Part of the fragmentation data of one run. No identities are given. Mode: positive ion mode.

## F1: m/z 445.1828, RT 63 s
387.248   12; 378.836   11; 374.948   10; 348.190   7; 338.997   6
320.027   15; 315.110   6; 313.927   5; 313.004   7; 296.863   14
294.099   5; 286.074   11; 274.903   7; 270.094   6; 269.085   24
268.112   12; 256.891   7; 250.875   6; 204.092   7; 177.104   33
166.084   19; 164.889   8; 161.078   11; 160.075   87; 149.055   8
138.044   12; 137.046   100

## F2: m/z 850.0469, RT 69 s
850.042   13; 810.015   9; 809.006   23; 808.000   100; 807.927   4
793.994   5; 675.967   6; 583.961   5; 569.862   4; 543.958   4
503.007   4; 491.859   4; 454.933   5; 451.947   6; 431.943   5
357.961   4; 338.959   4; 329.982   4; 306.968   4; 299.929   5
292.940   6; 235.977   4; 227.925   7; 212.917   7; 183.954   7
166.025   4; 137.042   6; 129.992   5

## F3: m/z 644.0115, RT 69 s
644.009   100; 630.049   13; 595.042   12; 552.046   9; 542.965   14
537.637   13; 482.057   21; 467.898   14; 460.885   13; 454.998   12
448.097   16; 423.040   10; 418.782   9; 402.703   10; 350.850   9
339.950   11; 321.951   19; 320.024   12; 295.845   9; 290.864   9
273.108   11; 272.136   12; 230.044   13; 215.013   10; 198.045   15
188.066   12; 147.015   11; 137.014   11

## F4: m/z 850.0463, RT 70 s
850.047   23; 815.174   5; 809.008   32; 808.119   7; 808.002   100
694.012   5; 675.982   6; 631.153   5; 620.801   5; 543.966   5
452.945   4; 396.797   5; 391.939   5; 357.944   5; 347.366   5
339.936   11; 299.925   7; 248.914   7; 247.934   5; 245.933   10
238.957   5; 236.960   8; 227.930   7; 225.929   9; 188.072   8
183.956   5; 158.033   5; 153.981   6

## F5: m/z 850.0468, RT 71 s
850.047   28; 834.563   5; 810.002   7; 809.009   27; 807.996   100
760.901   5; 675.976   15; 653.117   4; 595.695   4; 586.938   4
563.971   6; 451.959   5; 410.985   4; 383.939   4; 330.072   5
324.913   5; 299.923   4; 297.926   5; 248.922   6; 247.933   5
228.907   6; 227.925   8; 226.911   5; 210.927   4; 205.920   5
185.947   7; 166.083   8; 153.006   5

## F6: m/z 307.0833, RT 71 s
307.079   23; 299.079   21; 290.064   22; 288.069   22; 279.048   20
271.264   12; 259.048   13; 247.008   13; 238.928   15; 235.035   19
231.047   18; 216.038   13; 209.093   16; 179.056   34; 178.024   15
177.040   34; 166.087   15; 148.939   15; 146.999   13; 136.051   16
131.054   15; 130.053   100; 128.106   13; 120.089   17; 116.015   15
84.046   45; 76.037   16; 76.001   16

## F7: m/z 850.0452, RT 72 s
850.050   17; 810.032   2; 809.005   15; 808.000   100; 787.881   3
693.981   3; 653.086   2; 642.877   3; 563.962   3; 530.761   2
506.242   3; 469.099   3; 357.954   3; 324.930   2; 299.930   3
246.922   5; 245.940   7; 236.964   3; 234.964   2; 230.929   3
226.928   6; 221.944   3; 212.923   3; 175.988   3; 168.062   2
167.933   2; 166.088   4; 161.030   2

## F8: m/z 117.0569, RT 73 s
117.058   100; 108.956   56; 100.998   34

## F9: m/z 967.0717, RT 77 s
923.013   22; 922.011   100; 789.985   19; 746.800   9; 668.906   10
657.993   13; 595.051   12; 514.853   11; 504.871   12; 497.947   13
476.820   10; 440.784   10; 392.032   11; 388.935   13; 362.888   9
321.920   9; 316.804   10; 312.142   9; 307.080   10; 293.081   16
256.965   10; 232.924   8; 227.925   8; 200.983   14; 188.066   11
166.087   25; 153.047   11; 120.079   12

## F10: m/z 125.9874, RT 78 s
121.036   3; 112.038   4; 110.974   2; 106.989   4; 102.970   10
99.004   8; 97.029   4; 88.018   4; 87.944   2; 84.961   100
82.053   4; 80.996   3; 78.998   2

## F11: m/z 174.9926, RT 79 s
174.992   12; 166.988   14; 165.006   30; 160.209   4; 158.004   11
156.007   12; 139.002   10; 135.942   6; 129.021   20; 128.987   10
127.040   15; 114.965   10; 101.066   12; 100.991   6; 84.961   100
80.950   10

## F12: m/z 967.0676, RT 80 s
946.644   15; 926.947   18; 923.004   28; 922.010   100; 921.931   10
871.657   16; 861.928   11; 789.980   21; 704.771   11; 693.541   10
688.971   9; 657.959   9; 577.841   10; 537.690   23; 515.956   9
504.665   10; 475.779   15; 431.938   9; 424.821   9; 410.927   20
376.819   10; 368.765   16; 321.951   12; 247.943   12; 234.017   13
229.922   16; 166.087   13; 147.078   13

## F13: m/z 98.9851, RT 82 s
98.985   100; 97.031   2; 84.957   2; 80.975   12

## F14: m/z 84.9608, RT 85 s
85.028   15; 84.960   100

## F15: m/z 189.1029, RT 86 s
189.103   100; 173.077   14; 172.943   10; 172.077   33; 170.048   10
169.020   9; 162.973   10; 162.099   10; 162.041   10; 162.008   18
159.970   16; 156.960   10; 145.071   19; 144.961   11; 143.998   25
141.962   17; 129.961   14; 126.095   9; 125.987   34; 125.101   13
113.968   9; 102.970   12; 100.995   20; 100.968   8; 98.976   14
97.970   9; 93.058   10; 84.960   66

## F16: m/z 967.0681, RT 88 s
923.018   17; 922.011   100; 752.783   6; 744.737   8; 708.823   7
704.671   6; 690.778   9; 677.966   7; 655.300   9; 652.702   9
641.888   6; 586.954   7; 574.797   6; 565.959   13; 474.940   7
404.837   13; 401.984   8; 400.877   12; 392.052   7; 341.939   8
338.927   8; 319.944   21; 289.937   11; 260.915   9; 250.902   7
249.917   9; 219.050   9; 175.992   8

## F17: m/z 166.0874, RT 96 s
166.087   21; 148.976   11; 148.044   3; 146.980   2; 136.952   4
131.052   4; 130.967   5; 125.993   2; 121.086   9; 120.081   100
118.945   4; 103.056   3; 102.977   2; 84.960   23

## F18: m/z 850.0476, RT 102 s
850.055   33; 810.014   9; 809.023   18; 808.991   15; 808.001   100
695.986   7; 693.991   6; 676.990   6; 675.996   12; 557.977   6
543.965   12; 471.952   7; 391.935   9; 383.949   6; 319.961   10
319.928   7; 307.074   7; 277.854   7; 265.080   6; 261.094   7
249.937   6; 248.927   6; 245.934   6; 236.957   6; 228.908   11
227.924   7; 208.950   5; 164.957   6

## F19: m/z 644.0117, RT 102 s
644.011   100; 638.735   18; 610.733   14; 554.046   15; 526.612   13
509.528   17; 505.850   15; 470.276   15; 467.493   14; 465.424   14
463.840   12; 427.966   20; 422.951   14; 416.803   11; 388.839   11
387.925   17; 378.828   12; 376.372   16; 364.373   13; 360.910   13
328.202   25; 278.863   11; 275.901   10; 272.851   19; 215.041   12
176.028   12; 153.044   11; 141.055   14

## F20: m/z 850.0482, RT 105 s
850.054   20; 809.994   4; 809.052   4; 809.003   18; 807.997   100
675.994   5; 655.972   5; 655.747   3; 595.261   3; 569.486   3
563.971   3; 543.974   4; 401.934   3; 392.114   3; 388.984   3
338.108   3; 337.943   3; 270.973   2; 267.991   2; 245.938   5
238.957   4; 236.957   4; 231.914   3; 227.937   3; 182.972   4
176.120   2; 175.990   4; 173.996   2

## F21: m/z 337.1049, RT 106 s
337.106   100; 320.083   15; 313.202   15; 306.922   10; 282.874   24
247.047   15; 245.110   18; 240.035   20; 239.217   19; 232.920   18
220.003   12; 214.960   15; 208.860   13; 204.981   5; 202.127   15
192.887   22; 183.983   15; 179.070   14; 178.918   15; 177.161   8
155.911   23; 128.987   16; 127.888   12; 124.956   18

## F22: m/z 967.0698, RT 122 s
922.011   100; 913.771   13; 877.086   15; 790.587   12; 790.048   13
779.313   13; 756.246   13; 745.714   12; 696.925   13; 678.983   20
677.980   17; 676.990   14; 675.979   14; 624.464   12; 610.745   12
498.761   13; 494.946   12; 453.665   11; 426.988   14; 367.057   16
342.925   15; 319.940   17; 295.938   13; 250.917   31; 248.914   19
238.956   15; 230.924   12; 137.047   15

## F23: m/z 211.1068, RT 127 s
211.108   100; 193.910   6; 192.106   7; 175.920   9; 174.994   12
163.976   8; 163.916   6; 152.032   11; 145.928   7; 136.077   6
120.983   13; 118.943   9; 114.055   10; 93.068   9; 86.060   9
84.960   19

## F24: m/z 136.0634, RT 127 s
136.063   100; 121.039   8; 118.947   18; 110.976   5; 109.053   6
105.934   8; 104.021   9; 97.007   6; 88.955   10; 78.998   18

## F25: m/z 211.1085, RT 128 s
211.109   100; 193.039   17; 193.024   17; 182.947   16; 181.951   8
174.999   13; 170.916   9; 165.105   18; 153.053   9; 153.015   13
149.061   14; 145.930   11; 143.999   13; 131.070   9; 125.987   8
119.045   6; 118.944   13; 116.966   9; 113.019   15; 100.932   10
99.081   14

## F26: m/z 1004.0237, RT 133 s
1000.986   8; 945.006   31; 943.986   100; 875.640   9; 855.898   5
791.678   14; 785.792   13; 781.562   15; 772.518   4; 768.711   13
765.289   15; 731.795   8; 704.869   12; 642.885   9; 638.273   17
630.786   11; 613.309   5; 554.902   14; 512.712   14; 508.690   7
372.782   9; 314.985   10; 265.087   12; 236.954   12

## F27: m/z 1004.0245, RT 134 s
946.008   17; 945.008   25; 943.980   100; 920.811   10; 920.500   13
896.598   13; 878.860   12; 778.209   15; 770.907   9; 762.224   11
761.781   11; 759.813   11; 718.356   12; 619.051   24; 607.661   13
590.780   13; 566.919   13; 565.953   13; 519.718   27; 412.737   13
389.360   14; 329.968   22; 321.923   18; 303.953   15; 227.925   23
86.908   11; 84.959   13; 83.021   21

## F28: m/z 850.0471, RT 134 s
850.041   17; 810.016   6; 809.005   16; 808.001   100; 805.239   3
715.738   4; 675.982   8; 612.870   4; 554.967   3; 524.832   4
471.972   8; 431.951   4; 429.947   3; 411.939   3; 410.996   4
359.942   3; 339.944   6; 248.911   3; 246.922   5; 245.938   7
237.936   3; 228.912   5; 227.927   6; 215.973   3; 188.053   3
167.940   3; 161.034   3; 154.996   5

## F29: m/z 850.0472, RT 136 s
813.066   4; 810.006   6; 809.002   14; 807.998   100; 807.899   4
757.960   4; 728.778   3; 704.766   3; 695.970   4; 682.721   3
675.998   4; 663.669   3; 563.965   5; 523.966   3; 474.943   3
471.955   4; 357.949   6; 348.987   4; 319.924   4; 256.969   3
247.935   8; 243.942   6; 236.957   6; 233.079   3; 227.960   3
149.018   3; 95.013   3; 80.949   4

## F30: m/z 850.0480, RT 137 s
850.047   21; 809.011   10; 808.001   100; 695.990   3; 693.993   4
677.988   4; 676.978   5; 675.968   4; 581.989   3; 548.797   3
540.749   4; 530.748   3; 506.673   3; 471.957   4; 453.720   4
451.948   3; 431.954   6; 359.870   3; 345.032   6; 273.988   4
267.924   4; 266.932   3; 248.917   6; 243.943   4; 236.965   3
228.931   3; 228.906   3; 227.936   4

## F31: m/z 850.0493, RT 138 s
850.044   18; 808.999   20; 808.359   2; 807.998   100; 675.975   5
660.698   2; 657.094   3; 655.979   3; 635.423   3; 607.301   2
575.324   3; 523.944   2; 466.819   2; 451.948   3; 431.947   3
415.956   2; 411.800   2; 402.772   2; 391.935   4; 378.011   2
339.926   2; 330.845   3; 319.882   2; 241.953   2; 235.976   4
227.925   5; 175.987   2; 153.007   3

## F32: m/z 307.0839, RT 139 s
307.082   60; 305.252   16; 296.982   13; 289.889   12; 287.129   12
276.922   15; 265.030   14; 262.935   13; 243.040   14; 233.150   14
231.123   12; 231.045   31; 230.119   13; 226.903   15; 214.965   15
211.022   22; 185.035   24; 183.046   15; 181.982   16; 179.050   20
162.028   23; 155.061   12; 144.904   13; 131.052   16; 130.049   100
118.100   12; 84.047   13; 76.040   28

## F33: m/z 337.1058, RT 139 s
337.101   100; 333.148   11; 295.204   8; 284.968   17; 267.963   28
267.005   14; 265.836   11; 240.841   11; 235.012   7; 225.013   11
208.865   12; 206.984   12; 205.082   6; 204.067   11; 197.911   10
195.024   10; 189.005   8; 179.913   15; 177.009   12; 168.981   8
164.981   7; 133.065   10

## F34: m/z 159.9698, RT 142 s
159.969   100; 142.009   15; 141.961   51; 132.998   17; 131.974   11
131.950   9; 130.966   12; 128.951   11; 119.001   9; 116.975   12
115.976   9; 113.963   49; 112.959   13; 111.024   16; 101.059   11
97.969   54; 92.014   12; 89.938   11; 88.933   14; 84.958   9

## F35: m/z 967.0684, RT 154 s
923.061   15; 922.013   100; 866.855   6; 847.537   8; 792.997   7
785.195   6; 769.980   7; 718.367   5; 706.978   6; 702.143   6
684.323   7; 677.981   6; 676.105   10; 524.960   5; 475.736   8
472.781   7; 458.719   9; 439.774   6; 337.112   7; 331.855   10
300.933   8; 298.141   8; 259.949   5; 247.929   6; 229.925   6
215.022   6; 155.986   10; 83.021   6

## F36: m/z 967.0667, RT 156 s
926.546   8; 923.010   8; 922.842   6; 922.009   100; 855.661   7
789.980   13; 771.070   9; 733.798   9; 728.696   8; 717.711   6
703.685   8; 693.271   8; 677.985   20; 657.959   10; 633.622   8
588.700   7; 538.915   8; 525.748   6; 500.212   8; 453.982   8
452.970   6; 339.951   12; 323.851   6; 321.933   6; 320.923   9
319.929   7; 220.114   7; 198.977   11

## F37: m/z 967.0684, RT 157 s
923.016   33; 922.010   100; 921.862   9; 843.380   9; 820.742   10
803.926   12; 800.664   10; 789.980   8; 773.953   11; 748.883   12
739.980   11; 711.802   10; 681.338   21; 648.767   8; 644.014   14
621.740   10; 565.959   9; 558.792   13; 462.897   12; 400.025   8
384.928   11; 372.947   9; 319.944   17; 259.935   12; 255.132   10
245.931   14; 232.924   19; 127.033   10

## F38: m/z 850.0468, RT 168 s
850.037   10; 809.010   17; 807.999   100; 807.382   4; 680.951   4
676.994   5; 675.999   10; 617.278   4; 512.383   5; 462.974   6
450.933   6; 362.116   6; 359.954   6; 341.007   6; 320.906   4
319.948   5; 299.930   4; 297.926   7; 249.897   5; 245.936   5
227.083   6; 205.096   15; 189.076   8; 188.071   7; 163.965   4
146.063   4; 144.078   4; 118.066   4

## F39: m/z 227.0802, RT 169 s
227.080   100; 212.976   10; 210.052   13; 204.963   9; 191.983   11
186.962   7; 185.886   12; 185.019   13; 183.114   11; 183.054   8
181.946   7; 181.929   9; 172.944   19; 164.915   9; 163.943   10
155.111   6; 145.952   7; 140.992   9; 133.029   7; 128.946   8
125.024   5; 116.068   12; 115.966   5; 113.964   9; 102.947   10
96.001   8; 88.970   6; 84.959   9

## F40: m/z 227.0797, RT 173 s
227.081   100; 223.047   4; 208.977   8; 198.966   10; 192.968   9
186.984   5; 186.955   8; 184.927   11; 184.145   13; 183.119   7
181.984   15; 181.953   14; 179.984   11; 165.007   5; 163.936   12
159.051   11; 155.117   16; 152.156   13; 152.002   11; 142.986   10
136.932   12; 128.954   25; 113.965   24; 103.942   8; 97.969   9
97.030   10; 88.963   7

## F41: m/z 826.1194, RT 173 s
624.033   5; 623.034   21; 622.027   100; 621.912   3; 540.008   5
476.003   3; 414.988   3; 393.977   2; 353.962   3; 333.950   3
331.952   2; 287.951   2; 274.935   3; 269.940   4; 267.943   4
228.909   2; 227.926   3; 227.080   2; 206.971   2; 206.106   3
205.097   33; 189.074   7; 188.072   38; 164.960   2; 146.060   8
144.083   4; 118.067   3

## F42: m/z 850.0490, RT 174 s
850.055   15; 846.021   6; 809.027   12; 808.001   100; 698.012   6
675.986   10; 655.969   7; 644.031   6; 563.963   6; 545.104   12
543.954   9; 499.076   7; 471.986   13; 451.941   9; 439.167   9
429.463   6; 409.055   7; 343.093   7; 342.926   6; 279.917   7
272.975   7; 248.915   6; 236.961   7; 226.050   7; 205.095   15
188.073   25; 146.063   7; 115.051   8

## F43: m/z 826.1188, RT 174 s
623.034   8; 622.029   100; 558.003   3; 540.007   5; 475.988   3
414.974   2; 413.975   2; 227.080   4; 206.105   6; 205.098   22
189.074   4; 188.071   31; 159.095   3; 147.064   3; 146.062   5

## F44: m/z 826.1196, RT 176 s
624.067   2; 623.030   16; 622.028   100; 540.009   4; 477.992   2
475.990   3; 455.986   3; 415.970   2; 393.971   3; 331.952   4
274.931   2; 267.950   2; 247.932   2; 227.080   2; 206.099   3
205.098   40; 189.075   4; 188.073   34; 147.067   2; 146.061   7
118.066   3

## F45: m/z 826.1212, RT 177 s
623.033   7; 622.030   100; 558.019   3; 540.008   9; 475.989   3
393.970   2; 331.931   2; 289.943   4; 227.929   3; 221.943   2
206.101   5; 205.097   41; 189.073   8; 188.071   46; 170.061   2
159.092   4; 147.068   2; 146.060   11; 144.083   2; 142.066   4

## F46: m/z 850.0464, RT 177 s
850.051   23; 808.997   24; 808.000   100; 707.174   9; 675.980   13
613.520   9; 603.136   7; 471.977   7; 438.995   11; 403.987   7
341.145   8; 341.044   6; 317.947   13; 299.927   21; 298.006   7
247.984   7; 247.933   8; 245.942   8; 243.937   7; 227.936   6
225.925   9; 206.099   16; 205.099   32; 197.013   6; 189.072   12
188.071   29; 159.096   7; 131.079   8

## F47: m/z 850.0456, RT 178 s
850.045   21; 809.018   17; 807.998   100; 807.877   7; 675.994   14
653.012   6; 635.976   6; 607.956   6; 566.580   6; 451.956   6
348.974   6; 328.983   7; 320.914   7; 318.844   6; 297.931   8
289.006   7; 280.897   6; 276.984   8; 270.880   5; 238.968   6
236.028   7; 227.929   12; 210.058   7; 205.099   17; 188.071   13
164.959   5; 159.093   6; 111.976   9

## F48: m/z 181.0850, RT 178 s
181.084   100; 170.963   3; 167.163   3; 165.104   3; 164.988   16
163.146   5; 163.010   3; 159.970   32; 141.961   23; 136.932   3
134.941   6; 131.975   4; 130.965   5; 129.983   3; 123.080   6
123.044   27; 119.049   4; 117.962   3; 115.026   7; 113.962   4
108.988   6; 97.968   15; 95.976   5; 92.048   5; 89.061   12
84.965   5

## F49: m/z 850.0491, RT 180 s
850.049   18; 847.391   5; 810.005   5; 809.003   30; 808.003   100
807.921   4; 684.879   5; 675.976   11; 654.418   5; 624.548   5
611.348   5; 583.972   6; 574.986   4; 563.972   9; 523.946   4
516.720   5; 447.027   5; 348.966   6; 319.934   4; 247.903   4
246.916   5; 244.927   5; 227.924   5; 216.955   4; 172.067   5
161.978   4; 152.998   5; 132.060   6

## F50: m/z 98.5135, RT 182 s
96.011   100; 87.006   46

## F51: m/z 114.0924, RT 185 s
114.092   100; 100.943   6; 97.065   3; 92.032   4; 90.948   11
81.015   4; 79.055   3

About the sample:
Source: Mus musculus
Acquired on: maXis 4G
Study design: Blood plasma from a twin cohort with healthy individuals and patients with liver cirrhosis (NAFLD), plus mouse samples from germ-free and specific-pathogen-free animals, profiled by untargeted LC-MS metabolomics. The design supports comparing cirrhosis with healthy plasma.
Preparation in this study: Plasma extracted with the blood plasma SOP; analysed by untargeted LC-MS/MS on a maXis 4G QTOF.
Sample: group: germ-free mouse
Dataset: Nobel twin study blood plasma
Tags: blood, serum, twins, NAFLD, Cirrhosis
